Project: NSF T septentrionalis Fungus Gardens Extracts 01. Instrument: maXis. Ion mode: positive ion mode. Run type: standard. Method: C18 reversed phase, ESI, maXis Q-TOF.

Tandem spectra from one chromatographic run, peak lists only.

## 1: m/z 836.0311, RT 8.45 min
major (above 10% of base peak): [227.1778, 270.9299, 306.2569, 393.7439, 425.0090, 436.9568, 465.6895, 556.2465, 563.5026, 599.5121, 627.9560, 686.0233, 796.9745, 807.9968, 808.0887, 808.9991, 832.8067, 836.0392]

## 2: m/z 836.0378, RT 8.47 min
major (above 10% of base peak): [247.0285, 335.2601, 396.7384, 430.9142, 538.1217, 721.3592, 808.0046, 823.5326, 836.0318]
minor (below 10%): [338.9319, 427.3474, 515.5637, 561.9849, 657.0546, 676.5933, 718.6283, 725.9973, 809.0093]

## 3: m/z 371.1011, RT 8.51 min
major (above 10% of base peak): [207.0249, 212.9595, 225.0402, 254.0835, 258.9846, 264.8285, 266.9997, 268.9829, 281.0494, 282.0484, 285.0087, 286.0022, 287.0078, 299.0598, 300.0616, 303.0189, 304.0194, 334.2577]

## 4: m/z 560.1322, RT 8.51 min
major (above 10% of base peak): [223.0649, 225.0422, 226.0484, 227.0459, 287.0074, 357.0768, 560.1342]
minor (below 10%): [228.0386, 284.0438, 300.0619, 301.0637, 303.0855, 358.0702, 358.0929, 359.0643, 361.0254, 526.8141, 545.0971]

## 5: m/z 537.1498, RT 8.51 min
major (above 10% of base peak): [223.0651, 225.0446, 267.0039, 268.9796, 281.0519, 285.0084, 286.0087, 299.0619, 355.0704, 356.0703, 357.0684]
minor (below 10%): [224.0642, 226.0378, 227.0228, 227.0373, 239.0992, 268.0008, 283.0312]

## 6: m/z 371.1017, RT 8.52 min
major (above 10% of base peak): [267.0060, 268.9848, 269.9851, 281.0531, 285.0127, 286.0080, 287.0043, 299.0580, 300.0627]
minor (below 10%): [175.0359, 248.9888, 265.0195, 268.0005, 270.9651, 277.7820, 282.0504, 303.0109, 304.0120]

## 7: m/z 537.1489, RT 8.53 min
major (above 10% of base peak): [223.0624, 225.0448, 227.0232, 267.0019, 268.0027, 268.9882, 281.0515, 283.0346, 285.0109, 286.0131, 299.0593, 300.0579, 303.0191, 355.0720, 356.0712, 359.0298, 373.0799, 374.0723]

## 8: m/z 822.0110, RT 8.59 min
major (above 10% of base peak): [222.0085, 243.9326, 268.9464, 274.8210, 414.9883, 585.8235, 588.7867, 654.4033, 691.0065, 805.6662, 822.0222]
minor (below 10%): [432.3079, 436.7014, 706.4404, 792.9844, 801.1536, 806.4802, 819.6224]

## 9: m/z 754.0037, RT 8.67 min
major (above 10% of base peak): [192.0347, 201.1835, 239.2373, 315.0116, 316.7757, 327.7922, 362.0002, 365.1376, 433.2875, 434.6885, 489.9217, 523.4310, 562.9808, 580.9949, 629.4623, 631.0080, 711.9564, 713.9551]

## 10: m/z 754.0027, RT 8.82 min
major (above 10% of base peak): [179.1556, 235.1551, 276.0828, 283.2905, 442.3099, 477.1813, 577.5108, 581.5367, 711.9538, 713.0035, 713.9526]
minor (below 10%): [251.9319, 325.2697, 452.8730, 523.9758, 675.9258, 712.0482, 751.4588]

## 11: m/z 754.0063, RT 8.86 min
major (above 10% of base peak): [261.0956, 347.9290, 566.5071, 711.9583, 712.9847, 713.9485]
minor (below 10%): [403.7205, 430.6606, 434.9780, 446.7077, 496.1742, 513.7948, 545.8650, 576.5056, 605.1218, 656.9830, 713.7150, 720.0891]

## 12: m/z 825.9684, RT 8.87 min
major (above 10% of base peak): [824.0270, 825.9656]
minor (below 10%): [302.9843, 408.8047, 417.7835, 429.7345, 469.9796, 488.8322, 521.1040, 566.4349, 570.1141, 578.4827, 595.6017, 604.5309, 707.0187, 822.0168, 823.0318, 824.3436]

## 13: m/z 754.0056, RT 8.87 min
major (above 10% of base peak): [194.9982, 233.1496, 281.7996, 283.1132, 313.9882, 395.9236, 417.7012, 500.1615, 515.0366, 531.3044, 565.3627, 569.4874, 579.9222, 711.3530, 711.9560, 712.9835, 713.9465, 752.0575]

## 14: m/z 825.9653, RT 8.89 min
major (above 10% of base peak): [267.1776, 822.0188, 825.9659]
minor (below 10%): [256.9622, 278.9402, 317.1769, 323.0154, 344.7595, 394.2827, 454.3636, 487.7473, 517.1683, 530.6175, 649.4393, 652.8892, 693.9559, 695.9594, 808.3835]

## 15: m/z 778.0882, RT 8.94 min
major (above 10% of base peak): [523.4767, 693.9928, 695.0048]
minor (below 10%): [266.7826, 343.2775, 387.0219, 409.9276, 415.0439, 427.2551, 527.0345, 561.5260, 564.5501, 568.7290, 573.3027, 698.9891, 736.0453, 775.4688, 775.7913]

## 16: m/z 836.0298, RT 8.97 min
major (above 10% of base peak): [800.4385, 808.0035]
minor (below 10%): [191.1902, 236.1793, 295.9593, 316.7767, 326.8275, 339.1085, 357.2193, 383.3605, 538.9400, 549.4864, 603.5345, 607.0561, 789.3802, 804.4814, 809.0017, 809.0449]

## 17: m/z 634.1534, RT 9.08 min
major (above 10% of base peak): [301.0636, 357.0701, 358.0651, 634.1485]
minor (below 10%): [224.0681, 227.0423, 285.0086, 288.0059, 300.0632, 309.2370, 355.0702, 359.0285, 360.0286, 361.0227, 378.0787, 409.4030, 430.0807, 521.1492]

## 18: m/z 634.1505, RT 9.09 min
major (above 10% of base peak): [288.0085, 356.0667, 357.0706, 358.0634, 634.1512]
minor (below 10%): [223.0697, 224.0674, 226.0671, 227.0442, 282.0524, 285.0149, 286.0036, 300.0611, 301.0644, 302.0563, 355.0702, 361.0322, 362.0266]

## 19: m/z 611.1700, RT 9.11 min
major (above 10% of base peak): [180.8756, 207.0322, 224.0673, 225.0461, 268.9781, 285.0165, 287.0058, 299.0613, 341.0140, 355.0693, 356.0683, 357.0657, 358.0724, 359.0291, 360.0282, 420.9900, 429.0886, 429.1136]

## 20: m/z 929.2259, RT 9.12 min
major (above 10% of base peak): [286.0140, 300.0573, 344.0175, 355.0716, 356.0713, 358.0651, 360.0294, 373.1009, 431.0776, 445.1122, 477.1624, 489.2047, 686.4352, 699.9606, 791.4897, 925.0090, 926.0349, 929.2181]

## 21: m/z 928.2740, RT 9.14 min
major (above 10% of base peak): [281.0488, 299.0548, 355.0692, 356.0652, 357.0680, 359.0263, 360.0394, 371.1035, 430.0861, 679.9996, 792.0129, 924.0167, 925.0255]
minor (below 10%): [418.9878, 429.0942, 447.0950, 669.5452, 737.2945]

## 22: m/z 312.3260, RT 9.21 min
major (above 10% of base peak): [228.2408, 243.8836, 248.1704, 268.1028, 295.1230, 312.3284]
minor (below 10%): [214.8924, 219.8998, 256.2550, 286.1142]

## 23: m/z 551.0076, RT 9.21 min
major (above 10% of base peak): [196.8613, 198.8606, 273.1707, 276.1229, 376.8616, 385.2124, 396.1381, 403.7990, 424.4524, 432.7330, 442.4603, 454.9741, 462.9794, 471.9948, 472.9933, 479.4620, 480.4590, 498.2976]

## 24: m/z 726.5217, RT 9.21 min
major (above 10% of base peak): [233.1748, 270.9088, 371.2460, 386.9739, 395.7481, 423.6896, 447.7143, 487.3284, 498.7357, 524.3182, 552.5038, 564.8450, 572.6503, 608.7930, 621.2998, 626.4827, 664.8737, 723.4915]

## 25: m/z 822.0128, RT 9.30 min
major (above 10% of base peak): [240.8799, 256.9595, 293.0948, 300.9612, 413.2618, 551.0023, 575.6784, 665.4090, 707.3406, 748.3371, 785.2379, 822.0134]
minor (below 10%): [323.0406, 345.9067, 361.8076, 472.9218, 667.5530, 721.0535]

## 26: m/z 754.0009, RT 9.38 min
major (above 10% of base peak): [192.9933, 207.1184, 242.9576, 257.0646, 289.1652, 299.2663, 302.0764, 317.8914, 384.9317, 389.2111, 407.0934, 439.2633, 564.4955, 575.5038, 661.2537, 711.9625, 712.9564, 713.9568]

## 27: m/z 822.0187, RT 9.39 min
major (above 10% of base peak): [176.0667, 188.1587, 256.8163, 298.9835, 346.7969, 358.2037, 386.3260, 416.9459, 493.0563, 523.1370, 537.8101, 555.1735, 657.3987, 659.9767, 683.7466, 739.0297, 822.0135]
minor (below 10%): [805.5278]

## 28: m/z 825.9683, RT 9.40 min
major (above 10% of base peak): [217.1024, 254.0766, 314.0756, 408.7663, 773.0880, 822.0142, 825.9683]
minor (below 10%): [185.9108, 186.0817, 339.0633, 432.0983, 483.2441, 553.1634, 559.5858, 591.3171, 622.9769, 697.8066, 823.0020]

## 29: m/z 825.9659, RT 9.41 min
major (above 10% of base peak): [508.3780, 693.9545, 825.9716]
minor (below 10%): [198.8594, 300.2637, 309.1881, 312.0424, 402.9871, 433.0771, 463.8730, 495.1219, 510.0566, 537.4800, 591.4818, 596.0876, 620.7183, 694.0039, 823.0377]

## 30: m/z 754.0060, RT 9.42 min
major (above 10% of base peak): [374.8383, 407.9551, 427.2247, 436.8638, 459.1117, 499.3780, 550.0358, 597.9667, 711.9566, 712.9665, 713.9561, 714.9580]
minor (below 10%): [352.1517, 436.9921, 526.9586, 572.2278, 580.5427, 582.2885]

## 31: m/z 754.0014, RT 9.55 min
major (above 10% of base peak): [201.0101, 341.2870, 385.1818, 551.5256, 579.9304, 644.1854, 711.9602, 712.9589, 713.9485, 714.0054, 751.6223]
minor (below 10%): [272.8165, 342.7815, 390.8730, 567.2880, 645.0486, 712.0865, 751.4302]

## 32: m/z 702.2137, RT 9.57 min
major (above 10% of base peak): [223.0653, 225.0430, 281.0518, 285.0126, 299.0636, 301.0597, 341.0196, 355.0706, 356.0701, 357.0706, 359.0299, 360.0293, 361.0255, 429.0876]
minor (below 10%): [297.0852, 300.0649, 342.0220, 371.0994]

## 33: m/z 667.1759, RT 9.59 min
major (above 10% of base peak): [191.0449, 225.0468, 227.0271, 239.1165, 281.0480, 299.0601, 301.0591, 341.0211, 343.0139, 355.0677, 359.0296, 360.0338, 361.0318, 362.0406, 415.0436, 418.9882, 429.0976, 550.4822]

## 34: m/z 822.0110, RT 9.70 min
major (above 10% of base peak): [209.9035, 261.9101, 284.8121, 335.8615, 377.8335, 383.3917, 434.8386, 459.0440, 460.9260, 477.0045, 484.2403, 486.9794, 550.2315, 577.0482, 653.0698, 690.9021, 809.9648, 822.0059]

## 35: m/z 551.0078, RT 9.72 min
major (above 10% of base peak): [210.0577, 231.9597, 281.1404, 296.2519, 299.3108, 313.2840, 350.3195, 384.7312, 385.4579, 391.3702, 414.4767, 424.9930, 438.2141, 441.4743, 443.0493, 508.1447, 545.9544, 546.9672]

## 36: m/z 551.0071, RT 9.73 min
major (above 10% of base peak): [245.2264, 282.2855, 298.2679, 355.0798, 367.4505, 376.4468, 394.4627, 394.9920, 423.4441, 431.9605, 433.4674, 433.9487, 440.3210, 453.9659, 455.9775, 479.4573, 534.2381, 536.9993]

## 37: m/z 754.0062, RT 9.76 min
major (above 10% of base peak): [203.1411, 280.7917, 303.8334, 355.2856, 400.9992, 456.3483, 519.9442, 631.5856, 711.9579, 712.9629, 713.9567]
minor (below 10%): [265.1808, 288.9774, 311.2247, 319.2315, 484.3101, 567.0247, 593.5198]

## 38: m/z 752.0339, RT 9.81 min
major (above 10% of base peak): [197.1093, 203.1278, 229.1917, 233.1720, 244.0734, 262.8257, 313.1824, 344.7743, 386.9038, 458.0895, 569.0058, 649.4064, 694.6097, 708.0054, 711.9573, 712.9495, 713.9536, 720.9869]

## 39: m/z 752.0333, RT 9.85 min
major (above 10% of base peak): [166.0849, 176.0611, 203.1297, 204.1343, 233.1738, 278.1899, 359.0233, 383.2035, 497.1732, 549.5733, 551.4136, 563.5120, 581.0243, 651.4391, 668.1053, 708.0045, 711.9598, 712.9989]

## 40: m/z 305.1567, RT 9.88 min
major (above 10% of base peak): [203.8664, 221.8827, 251.9053, 305.1578]
minor (below 10%): [217.8850, 235.8907]

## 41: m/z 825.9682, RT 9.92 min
major (above 10% of base peak): [822.0159, 825.9595]
minor (below 10%): [252.8361, 273.1312, 283.2578, 326.2922, 371.2215, 414.1740, 515.7189, 535.2185, 562.2889, 564.5114, 611.0504, 654.3417, 665.9422, 667.2076, 822.8140, 823.0349]

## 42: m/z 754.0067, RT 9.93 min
major (above 10% of base peak): [217.1055, 328.2204, 433.2271, 524.4914, 536.4658, 671.3564, 711.9557, 712.9592, 713.9575]
minor (below 10%): [282.0000, 339.2470, 356.0850, 414.2744, 487.9432, 565.5347, 603.0450, 616.4691, 622.4530]

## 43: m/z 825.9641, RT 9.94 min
major (above 10% of base peak): [591.5108, 822.0048, 825.9731]
minor (below 10%): [217.0825, 283.2562, 312.8504, 335.1706, 337.8561, 401.0201, 452.8340, 512.1743, 639.4556, 657.0109, 658.3295, 671.4930, 708.0092, 823.0168, 824.0196]

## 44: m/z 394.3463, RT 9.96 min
major (above 10% of base peak): [322.2504, 394.3455]
minor (below 10%): [179.1216, 213.1161, 243.0858, 250.0187, 250.1544, 251.1640, 316.8188, 323.2576, 324.2567, 355.2575, 356.2599, 391.2459]

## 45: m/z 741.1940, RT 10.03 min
major (above 10% of base peak): [221.0748, 222.0828, 239.0972, 258.8989, 263.2400, 268.9929, 281.0536, 299.0600, 300.0610, 341.0189, 342.0349, 355.0874, 359.0304, 360.0367, 400.9879, 415.0412, 418.9898, 712.4564]

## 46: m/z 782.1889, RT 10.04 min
major (above 10% of base peak): [225.0399, 285.0126, 285.0296, 299.0571, 301.0615, 355.0688, 356.0707, 357.0682, 358.0664, 360.0276, 361.0261, 362.0298, 363.0238, 431.0818, 693.9949, 695.0034, 782.1875]
minor (below 10%): [359.0306]

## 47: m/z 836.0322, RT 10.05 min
major (above 10% of base peak): [256.9695, 327.1803, 355.0466, 394.3000, 415.0449, 645.0307, 665.4149, 741.4310, 808.0040, 808.9822, 833.6779, 836.0410]
minor (below 10%): [221.1176, 233.1720, 342.0199, 395.2163, 431.0890, 499.0692]

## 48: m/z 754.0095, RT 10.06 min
major (above 10% of base peak): [255.0659, 302.1443, 306.0897, 375.9054, 417.2590, 467.9161, 569.1335, 615.2304, 711.9678, 713.9536, 751.7767]
minor (below 10%): [323.0477, 341.0104, 361.1660, 404.0390, 607.2883, 649.9517, 709.0235]

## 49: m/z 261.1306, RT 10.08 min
major (above 10% of base peak): [184.1013, 247.1124, 259.1665, 261.1323]
minor (below 10%): [215.0935, 220.8660, 230.8862, 235.0840, 252.9061, 259.1126, 259.1969]

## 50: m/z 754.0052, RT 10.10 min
major (above 10% of base peak): [216.0968, 222.0957, 225.0443, 251.1859, 352.7993, 358.8941, 384.9610, 438.9756, 499.3677, 558.4437, 566.7631, 711.9600, 713.9453]
minor (below 10%): [290.8510, 585.4650, 615.3770, 691.6046, 711.4944]

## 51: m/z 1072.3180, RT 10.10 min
major (above 10% of base peak): [225.0668, 281.0506, 299.0640, 355.0728, 356.0768, 357.0716, 359.0303, 360.0297, 371.1047, 372.0996, 373.0853, 374.0813, 416.0381, 430.0927, 431.0928, 445.1137, 640.9799, 858.9923]

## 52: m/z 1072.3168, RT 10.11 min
major (above 10% of base peak): [225.0419, 233.0923, 281.0545, 285.0059, 299.0616, 300.0603, 341.0216, 355.0689, 356.0672, 357.0600, 371.0995, 372.1120, 373.0794, 374.0681, 415.0291, 429.0829, 431.0907, 445.1153]

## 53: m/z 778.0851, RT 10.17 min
major (above 10% of base peak): [355.0700, 359.0277, 693.9946, 694.9917, 696.0040]
minor (below 10%): [242.0484, 244.0566, 268.9859, 273.0041, 281.2421, 310.8154, 356.0594, 357.0807, 433.1296, 455.1560, 503.1022, 519.6182, 611.3102]

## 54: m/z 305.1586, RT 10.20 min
major (above 10% of base peak): [177.8551, 208.0659, 209.8915, 216.8412, 217.8837, 219.8758, 233.9018, 256.8822, 293.9299, 303.2821]

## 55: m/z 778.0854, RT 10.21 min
major (above 10% of base peak): [281.2584, 371.0984, 693.9962]
minor (below 10%): [282.0511, 283.2690, 285.0123, 300.9193, 325.2737, 355.0819, 356.0687, 375.0863, 429.0938, 450.9800, 458.9593, 561.9716, 694.1189, 694.1440, 694.9898]

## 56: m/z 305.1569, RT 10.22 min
major (above 10% of base peak): [189.1209, 215.8825, 217.1004, 217.8834, 251.9103, 303.1480, 305.1588]
minor (below 10%): [246.9107]

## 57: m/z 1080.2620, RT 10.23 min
major (above 10% of base peak): [299.0562, 300.0629, 355.0717, 356.0702, 357.0701, 358.0670, 359.0330, 359.0646, 361.0284, 371.1008, 372.0995, 373.0984, 431.0885, 432.0811, 433.0882, 1077.2676, 1078.2653, 1080.2601]

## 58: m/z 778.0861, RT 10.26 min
major (above 10% of base peak): [355.0739, 693.9886, 695.0016]
minor (below 10%): [245.0257, 283.2630, 299.0566, 330.9851, 356.0688, 359.0263, 359.2159, 401.0237, 440.8268, 565.5173, 639.2602, 651.2487, 709.0441, 717.0219, 774.7471]

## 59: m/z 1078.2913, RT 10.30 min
major (above 10% of base peak): [223.0655, 299.0607, 301.0603, 355.0686, 356.0699, 357.0682, 358.0660, 359.0284, 360.0337, 361.0257, 371.1003, 372.1008, 373.0963, 429.0879, 430.0883, 431.0859, 432.0852, 445.1154]

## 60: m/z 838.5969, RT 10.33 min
major (above 10% of base peak): [191.9041, 203.1236, 290.8596, 430.0843, 468.3174, 593.7495, 638.3115, 669.0386, 669.3256, 807.9842, 809.0262, 822.7476, 836.0258, 837.0240]
minor (below 10%): [469.6971, 500.0385, 551.5171, 661.4626]

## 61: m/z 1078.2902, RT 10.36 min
major (above 10% of base peak): [299.0577, 300.0650, 355.0714, 356.0774, 357.0692, 359.0285, 360.0291, 361.0265, 371.1029, 372.1040, 373.1022, 429.0940, 430.0872, 430.1192, 431.0846, 432.0949, 445.1190, 505.1074]

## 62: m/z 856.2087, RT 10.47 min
major (above 10% of base peak): [223.0653, 285.0078, 299.0712, 300.0598, 301.0593, 355.0717, 356.0678, 357.0709, 358.0720, 359.0302, 359.0600, 360.0271, 361.0242, 372.1040, 373.0936, 430.0887, 431.0840, 856.2039]

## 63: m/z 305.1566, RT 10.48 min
major (above 10% of base peak): [169.8602, 182.8758, 218.0851, 228.8977, 233.9070, 239.0924, 242.1921, 259.2123, 305.1571]
minor (below 10%): [217.8839, 267.9703]

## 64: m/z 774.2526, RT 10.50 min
major (above 10% of base peak): [281.0475, 285.0123, 299.0604, 341.0212, 355.0673, 356.0713, 359.0290, 360.0289, 361.0273, 371.0992, 429.0912, 431.0847, 693.9960]
minor (below 10%): [223.0706, 225.0440, 300.0683, 357.0719, 358.0638]

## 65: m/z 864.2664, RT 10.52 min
major (above 10% of base peak): [225.0421, 237.0788, 239.0918, 281.0510, 285.0107, 299.0607, 303.0226, 355.0712, 357.0710, 359.0272, 371.1053, 373.0811, 429.0903, 430.0860]
minor (below 10%): [238.0810, 356.0683, 360.0353, 361.0284]

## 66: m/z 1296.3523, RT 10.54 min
major (above 10% of base peak): [239.0973, 281.0520, 286.0150, 297.0805, 299.0611, 355.0701, 356.0759, 357.0657, 359.0279, 371.1010, 373.0935, 415.0400, 429.0854, 430.0972, 431.0790, 445.1212, 446.1158, 503.1119]

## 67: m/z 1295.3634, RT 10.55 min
major (above 10% of base peak): [239.0937, 285.0110, 297.0792, 299.0549, 300.0604, 355.0750, 356.0656, 357.0630, 359.0302, 371.1015, 373.1015, 429.0864, 430.0937, 431.0952, 445.1185, 446.1263, 503.1102, 642.0066]

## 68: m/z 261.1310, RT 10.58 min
major (above 10% of base peak): [175.1119, 183.0904, 208.8783, 209.8936, 244.1603, 261.1294]
minor (below 10%): [202.1160, 217.0913, 218.1012]

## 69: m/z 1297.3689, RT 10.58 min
major (above 10% of base peak): [224.0528, 239.1012, 299.0644, 300.0665, 355.0688, 356.0727, 357.0719, 359.0295, 371.1011, 372.1028, 374.0966, 415.0388, 429.0891, 430.0939, 431.0842, 445.1215, 447.1155, 503.1079]

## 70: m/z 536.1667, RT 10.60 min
major (above 10% of base peak): [225.0484, 267.0020, 281.0506, 282.2797, 299.0627, 300.0637, 301.0552, 344.9769, 345.9787, 359.0255]
minor (below 10%): [224.0570, 283.0356, 326.9647, 327.9673, 341.0127, 415.0361, 416.0371, 533.4919]

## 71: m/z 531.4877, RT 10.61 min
major (above 10% of base peak): [171.0109, 259.1598, 265.1450, 316.1693, 449.0223, 485.3428, 531.4872]
minor (below 10%): [245.1213, 306.9355, 318.7929, 339.7169, 348.0523, 426.7874, 515.4925, 529.2707, 529.3985, 529.4298]

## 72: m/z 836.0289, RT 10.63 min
major (above 10% of base peak): [181.9589, 288.0613, 314.1626, 321.2021, 349.0388, 371.1027, 447.0395, 487.5204, 565.5265, 610.9819, 616.0363, 678.1960, 756.4929, 772.0382, 807.9940, 836.0248]
minor (below 10%): [694.9841, 703.5560]

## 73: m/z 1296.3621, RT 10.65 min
major (above 10% of base peak): [239.0965, 299.0617, 355.0706, 356.0712, 357.0714, 359.0330, 359.0630, 371.1003, 372.0996, 373.0967, 416.0352, 429.0869, 430.0893, 431.0857, 445.1224, 446.1202, 447.1143, 503.1057]

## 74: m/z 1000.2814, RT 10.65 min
major (above 10% of base peak): [223.0650, 226.0404, 239.0981, 281.0491, 285.0062, 297.0843, 299.0620, 355.0687, 356.0718, 357.0709, 359.0238, 360.0382, 361.0446, 371.1013, 372.1006, 429.0912, 430.0924, 432.0850]
